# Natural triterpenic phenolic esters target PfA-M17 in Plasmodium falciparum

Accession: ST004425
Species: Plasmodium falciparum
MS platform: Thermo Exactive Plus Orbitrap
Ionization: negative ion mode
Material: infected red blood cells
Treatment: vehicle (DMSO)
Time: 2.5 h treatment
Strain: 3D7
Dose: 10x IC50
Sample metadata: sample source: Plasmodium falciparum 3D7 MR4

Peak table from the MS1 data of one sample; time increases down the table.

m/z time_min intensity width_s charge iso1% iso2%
344.259 21.02 1.4e6 4 1 15 80
389.263 21.02 1.2e6 6 - - -
578.489 21.02 6.5e5 5 1 41 -
475.330 21.02 6.2e5 5 - - -
388.267 21.02 6.2e5 6 - - -
404.304 21.02 5.8e5 7 - - -
471.379 21.03 1.1e6 12 1 31 -
368.328 21.03 7.3e5 6 1 22 -
461.323 21.03 6.5e5 8 - - -
414.333 21.03 5.0e5 7 - - -
325.184 21.04 3.9e6 10 1 19 5
625.526 21.04 3.1e6 4 1 36 7
493.364 21.04 5.8e5 28 1 32 -
405.312 21.06 5.8e5 6 1 24 -
568.432 21.07 1.1e6 6 1 36 -
465.333 21.08 4.5e6 7 1 26 3
399.359 21.08 1.9e6 7 1 24 -
343.296 21.08 1.4e6 5 1 22 -
457.400 21.08 6.3e5 8 - - -
619.288 21.08 4.9e5 5 1 36 -
481.400 21.09 2.2e6 6 1 31 -
374.265 21.09 7.5e5 5 - - -
496.375 21.09 6.1e5 8 1 27 -
448.306 21.09 5.0e5 5 - - -
359.291 21.11 5.9e5 8 1 19 -
337.286 21.11 1.8e6 8 1 22 -
373.262 21.11 1.5e6 6 - - -
544.267 21.11 1.1e6 6 1 29 -
453.369 21.13 1.4e6 10 1 26 -
367.296 21.13 1.3e6 6 1 24 -
377.280 21.13 8.5e5 7 1 23 -
520.267 21.13 7.7e5 5 1 24 -
457.364 21.13 6.6e5 15 1 26 -
424.354 21.13 5.2e5 7 1 23 -
399.322 21.14 2.2e6 7 1 25 -
475.392 21.14 2.1e6 5 1 28 -
474.395 21.14 5.2e5 5 - - -
519.398 21.15 5.4e5 5 1 27 -
380.280 21.15 5.0e5 6 - - -
469.364 21.16 4.2e6 12 1 28 4
384.275 21.16 2.8e6 5 1 23 -
365.280 21.16 2.1e6 6 1 21 -
445.320 21.16 7.0e5 14 - - -
409.343 21.18 5.6e5 12 1 29 -
430.328 21.18 4.9e5 7 - - -
369.275 21.19 2.4e6 6 1 21 -
485.359 21.20 1.0e6 12 1 30 -
568.505 21.20 9.8e5 11 1 31 -
461.315 21.20 5.2e5 10 1 25 -
263.165 21.21 3.4e6 6 1 17 -
401.337 21.21 8.9e5 7 1 25 -
311.222 21.21 4.8e5 5 - - -
430.280 21.22 1.9e6 6 1 25 -
317.250 21.22 1.6e6 8 1 17 -
443.385 21.23 1.3e6 6 1 29 -
428.337 21.23 5.8e5 5 1 21 -
596.525 21.23 4.9e5 5 1 29 -
376.262 21.24 2.5e6 5 1 21 -
486.390 21.24 9.3e5 27 1 29 -
374.233 21.24 6.5e5 5 1 26 -
493.328 21.24 5.2e5 6 1 28 -
340.285 21.24 4.7e5 5 - - -
546.283 21.24 4.5e5 5 - - -
334.239 21.25 1.2e6 6 1 14 -
406.259 21.26 1.3e6 6 1 21 -
399.359 21.26 1.1e6 5 1 26 -
392.244 21.26 9.3e5 6 1 22 -
432.384 21.27 1.6e6 7 1 32 -
443.304 21.27 1.3e6 5 1 30 31
433.308 21.27 1.0e6 6 1 20 -
397.343 21.27 4.8e5 6 1 26 -
393.312 21.27 7.6e5 10 1 28 -
863.563 21.29 1.4e6 48 1 49 14
630.177 21.29 5.9e5 9 1 41 -
644.192 21.29 4.9e5 9 1 38 -
465.333 21.30 2.9e6 6 1 28 -
357.312 21.30 1.6e6 6 1 23 -
672.187 21.30 9.0e5 10 1 39 -
470.359 21.30 6.8e5 7 1 21 -
368.280 21.30 6.4e5 13 1 22 -
790.125 21.30 6.1e5 13 1 43 -
417.333 21.31 8.1e5 6 1 27 -
337.205 21.31 7.9e5 5 1 18 -
297.243 21.31 6.9e5 6 1 20 -
528.474 21.31 5.2e5 6 1 33 -
319.227 21.32 2.8e6 8 1 23 -
399.286 21.32 1.6e6 6 1 23 -
404.305 21.34 1.4e6 5 - - -
431.312 21.34 1.2e6 5 1 22 -
428.348 21.34 1.1e6 6 1 23 -
407.268 21.34 6.2e5 6 - - -
406.302 21.34 4.4e5 5 1 32 25
425.302 21.35 2.1e6 5 1 25 -
571.288 21.35 1.1e6 5 1 25 -
597.304 21.36 1.8e6 6 1 30 6
290.176 21.36 4.3e5 5 - - -
475.392 21.37 4.0e6 7 1 26 4
474.395 21.37 1.0e6 7 - - -
407.328 21.38 2.5e6 6 1 27 -
373.262 21.38 7.8e5 6 1 23 -
519.398 21.38 7.4e5 6 1 23 -
339.199 21.39 2.0e6 11 1 21 -
439.353 21.39 5.4e5 6 1 27 -
306.243 21.39 4.7e5 5 - - -
397.307 21.40 4.1e6 9 1 24 -
423.322 21.40 2.7e6 7 1 25 -
526.458 21.40 2.2e6 11 1 36 -
411.359 21.40 7.5e5 7 1 27 17
522.283 21.41 3.9e6 5 1 27 5
392.276 21.41 2.4e6 2 - - -
412.318 21.41 7.9e5 5 1 24 -
495.343 21.42 1.3e6 6 1 28 -
384.254 21.42 8.7e5 5 1 30 -
468.380 21.42 7.1e5 7 1 25 -
769.677 21.43 2.4e6 4 1 51 12
401.338 21.43 8.3e5 6 1 24 -
346.238 21.43 7.7e5 6 1 23 -
483.272 21.44 3.6e6 5 1 23 4
509.287 21.44 6.1e5 6 - - -
443.348 21.45 3.2e6 6 1 28 4
272.223 21.45 2.8e6 5 1 19 -
418.291 21.45 1.1e6 7 - - -
473.322 21.45 7.3e5 6 1 27 -
297.254 21.45 4.6e5 6 - - -
582.448 21.46 2.9e6 6 1 34 6
628.526 21.46 8.6e5 4 1 31 -
445.327 21.46 6.6e5 7 - - -
365.280 21.46 6.5e5 8 1 24 -
401.301 21.49 3.4e6 8 1 23 -
469.436 21.49 2.0e6 8 1 31 -
353.281 21.49 1.1e6 6 1 23 -
374.291 21.49 1.0e6 5 1 24 -
481.364 21.49 8.1e5 12 1 30 -
442.364 21.49 4.7e5 6 1 27 -
337.286 21.50 1.8e6 17 1 23 -
341.280 21.50 7.9e5 7 1 21 -
340.249 21.50 5.9e5 7 1 21 -
386.291 21.50 5.7e5 6 1 21 -
492.405 21.50 5.3e5 7 1 33 -
342.264 21.50 5.1e5 6 - - -
484.411 21.50 5.0e5 6 1 36 -
349.249 21.50 4.3e5 6 - - -
783.693 21.51 3.6e6 4 1 50 14
459.335 21.54 6.7e5 5 1 31 26
383.291 21.54 6.5e5 8 1 25 -
509.393 21.54 4.9e5 6 - - -
488.411 21.55 3.1e6 6 - - -
855.786 21.55 2.3e6 4 1 60 15
532.418 21.55 9.7e5 6 - - -
597.304 21.55 9.6e5 6 1 28 -
254.248 21.56 4.5e6 6 1 17 -
533.414 21.56 1.8e6 6 1 26 -
503.423 21.56 7.3e5 6 1 24 -
324.254 21.57 1.0e6 6 1 21 -
382.296 21.59 4.4e5 7 - - -
420.276 21.59 2.3e6 6 1 25 -
286.238 21.59 1.0e6 7 1 18 -
346.240 21.60 1.4e6 5 1 16 -
266.212 21.60 5.6e5 7 1 16 -
522.283 21.61 2.4e6 6 1 29 5
338.270 21.61 9.8e5 6 1 24 -
373.270 21.61 8.1e5 5 1 22 14
468.332 21.61 5.8e5 7 1 28 -
582.377 21.63 9.3e5 10 1 32 -
379.296 21.63 5.5e5 6 1 24 -
345.281 21.64 1.5e6 11 1 18 -
509.288 21.64 1.2e6 9 1 27 -
354.265 21.65 6.3e5 10 1 22 -
399.286 21.65 5.7e5 6 1 20 -
459.307 21.65 4.9e5 5 1 25 -
475.392 21.66 3.3e6 5 1 26 4
359.291 21.66 3.0e6 13 1 22 -
455.421 21.66 1.2e6 5 1 30 -
474.396 21.66 8.3e5 5 - - -
519.398 21.66 7.3e5 6 1 30 -
435.322 21.66 6.6e5 6 1 26 -
428.312 21.67 2.5e6 6 1 24 4
459.336 21.68 7.3e5 6 1 26 30
653.366 21.68 4.7e5 6 1 35 -
299.270 21.69 1.2e6 13 1 19 -
272.223 21.69 1.0e6 5 1 16 -
421.307 21.74 6.2e5 7 1 26 -
524.278 21.75 8.3e5 5 1 28 -
385.343 21.76 2.0e6 5 1 24 -
476.278 21.77 7.7e5 6 1 28 -
469.400 21.77 6.6e5 6 1 29 -
578.346 21.77 4.7e5 6 1 30 -
321.210 21.77 4.5e5 5 - - -
427.317 21.78 5.8e5 10 1 25 -
385.307 21.79 8.2e5 6 1 20 -
382.296 21.79 6.2e5 6 1 23 -
484.375 21.80 8.4e5 7 1 27 -
521.395 21.81 1.0e6 6 1 32 -
395.364 21.81 7.3e5 8 1 27 -
471.380 21.82 1.9e6 9 1 28 5
485.359 21.82 1.7e6 6 1 28 -
455.385 21.82 1.5e6 30 1 30 -
447.335 21.82 7.9e5 10 - - -
339.301 21.82 5.4e5 8 1 25 -
566.309 21.83 6.8e5 6 1 30 -
434.290 21.84 2.3e6 7 1 27 4
334.238 21.84 1.2e6 5 1 23 -
411.322 21.85 3.4e6 6 1 24 4
406.343 21.85 9.1e5 9 1 25 -
455.349 21.85 7.0e5 9 1 29 -
373.307 21.85 4.4e5 6 1 21 -
457.400 21.87 7.7e5 6 - - -
343.265 21.87 6.6e5 7 1 22 -
543.296 21.88 8.6e5 5 1 35 -
317.212 21.90 7.2e5 25 1 21 -
415.353 21.92 2.0e6 6 1 23 -
638.330 21.92 1.2e6 6 1 31 7
492.405 21.92 1.1e6 9 1 29 -
488.411 21.93 3.3e6 5 - - -
855.786 21.93 2.4e6 4 1 57 16
420.276 21.93 8.2e5 6 1 28 -
503.423 21.93 6.4e5 5 1 36 -
394.332 21.93 5.8e5 11 1 28 -
498.354 21.93 5.1e5 6 1 23 -
533.414 21.94 1.8e6 6 1 30 6
532.417 21.94 9.2e5 6 - - -
765.682 21.94 8.4e5 4 1 52 13
384.254 21.94 6.2e5 5 1 25 -
311.270 21.94 5.0e5 6 1 21 -
463.366 21.94 4.8e5 6 1 27 25
783.693 21.96 9.7e5 5 1 47 12
337.286 21.96 5.8e5 6 1 26 -
400.306 21.97 3.5e6 6 1 25 3
391.273 21.97 3.3e6 5 1 21 33
443.348 21.98 4.7e5 7 1 29 -
669.398 21.98 1.4e6 5 1 34 8
449.338 21.98 1.2e6 5 1 30 -
429.332 21.99 5.6e5 6 1 22 -
500.278 22.00 1.4e6 6 1 28 -
370.259 22.00 5.9e5 6 1 23 -
483.380 22.02 9.6e5 8 1 30 -
497.396 22.02 5.7e5 7 1 29 -
528.273 22.03 2.8e6 6 1 30 5
457.401 22.04 1.1e6 6 1 29 -
489.277 22.04 6.3e5 5 1 27 -
395.291 22.04 4.7e5 8 1 23 -
466.365 22.05 7.2e5 6 1 27 -
526.294 22.06 1.1e6 5 1 29 5
526.458 22.07 1.5e6 7 1 33 6
434.291 22.09 1.9e6 6 1 28 4
441.369 22.10 1.2e6 8 1 28 -
386.270 22.11 7.7e5 5 1 28 -
357.312 22.11 6.5e5 12 1 22 -
354.265 22.13 7.0e5 6 1 21 -
568.505 22.13 6.0e5 20 1 36 -
387.323 22.14 7.4e5 13 - - -
430.328 22.15 8.5e5 7 1 21 -
269.248 22.15 8.0e5 11 1 19 -
554.346 22.18 4.5e5 6 1 25 -
469.437 22.19 5.7e5 6 1 29 -
326.270 22.25 9.7e5 5 1 20 -
524.335 22.26 5.1e5 7 1 28 -
457.401 22.27 1.9e6 7 1 29 4
299.201 22.29 5.1e5 5 1 24 -
528.474 22.30 5.6e5 8 1 31 -
524.299 22.30 2.6e6 6 1 27 5
400.306 22.30 2.0e6 6 1 24 3
654.362 22.30 4.8e5 6 1 32 -
411.359 22.31 4.6e6 8 1 26 3
447.336 22.31 2.3e6 7 1 26 30
388.286 22.31 7.7e5 6 1 30 -
432.384 22.31 6.4e5 9 1 30 -
424.262 22.32 1.3e6 5 1 26 31
385.343 22.32 4.9e5 6 1 26 -
345.275 22.34 4.3e6 6 1 21 2
434.291 22.35 6.5e5 6 1 28 -
554.288 22.35 4.9e5 6 1 32 -
401.338 22.35 4.8e5 8 1 27 -
337.286 22.39 9.1e5 6 1 22 -
372.254 22.39 5.6e5 6 1 23 -
438.359 22.40 9.4e5 8 1 30 -
277.217 22.41 5.5e5 6 1 18 -
445.320 22.42 6.3e5 6 1 27 86
469.364 22.43 2.1e6 6 1 27 4
466.365 22.43 6.4e5 5 1 26 -
